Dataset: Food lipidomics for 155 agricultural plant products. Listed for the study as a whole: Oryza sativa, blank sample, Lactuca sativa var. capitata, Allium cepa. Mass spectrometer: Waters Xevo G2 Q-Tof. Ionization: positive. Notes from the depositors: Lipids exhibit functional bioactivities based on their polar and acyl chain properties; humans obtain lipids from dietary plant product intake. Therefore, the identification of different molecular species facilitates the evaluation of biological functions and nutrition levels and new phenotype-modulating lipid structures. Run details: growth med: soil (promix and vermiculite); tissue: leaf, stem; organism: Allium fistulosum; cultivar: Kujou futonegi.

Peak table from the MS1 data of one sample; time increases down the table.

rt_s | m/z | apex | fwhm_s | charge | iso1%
127 | 658.425 | 3.0e2 | 5 | - | -
127 | 285.216 | 4.1e2 | 3 | - | -
128 | 184.070 | 7.3e2 | 6 | - | -
129 | 311.163 | 6.8e2 | 3 | - | -
129 | 584.418 | 4.6e2 | 4 | - | -
129 | 1354.731 | 3.6e2 | 4 | - | -
129 | 358.316 | 2.9e2 | 2 | - | -
129 | 588.362 | 1.5e3 | 4 | 1 | 27
129 | 393.282 | 5.3e2 | 3 | - | -
129 | 1131.745 | 4.8e2 | 3 | - | -
129 | 352.319 | 4.5e2 | 6 | - | -
130 | 512.334 | 7.3e2 | 3 | - | -
130 | 583.403 | 5.6e2 | 5 | - | -
130 | 360.350 | 5.5e2 | 5 | - | -
130 | 624.451 | 4.5e2 | 3 | - | -
130 | 633.405 | 3.6e2 | 6 | - | -
130 | 496.347 | 3.3e2 | 6 | - | -
130 | 184.076 | 1.0e3 | 4 | - | -
130 | 1156.290 | 9.0e2 | 3 | - | -
130 | 624.432 | 7.0e2 | 6 | 1 | 42
130 | 843.485 | 3.6e2 | 4 | - | -
131 | 838.540 | 1.0e3 | 6 | - | -
131 | 149.027 | 5.5e2 | 7 | - | -
131 | 1156.620 | 5.3e2 | 3 | - | -
131 | 1355.057 | 3.7e2 | 4 | - | -
131 | 582.406 | 3.5e2 | 3 | - | -
131 | 188.952 | 3.8e2 | 2 | - | -
131 | 118.089 | 3.1e2 | 7 | - | -
132 | 149.928 | 8.3e2 | 7 | - | -
132 | 839.520 | 4.9e2 | 5 | 1 | 54
132 | 634.407 | 6.9e2 | 4 | - | -
132 | 660.474 | 2.8e2 | 3 | - | -
133 | 712.453 | 7.9e2 | 3 | - | -
133 | 633.421 | 3.2e2 | 4 | - | -
134 | 704.484 | 1.5e3 | 4 | - | -
134 | 263.237 | 1.1e3 | 6 | - | -
134 | 639.411 | 4.2e2 | 6 | - | -
134 | 700.444 | 3.2e2 | 3 | - | -
134 | 355.284 | 1.1e3 | 8 | - | -
134 | 300.290 | 5.9e2 | 7 | - | -
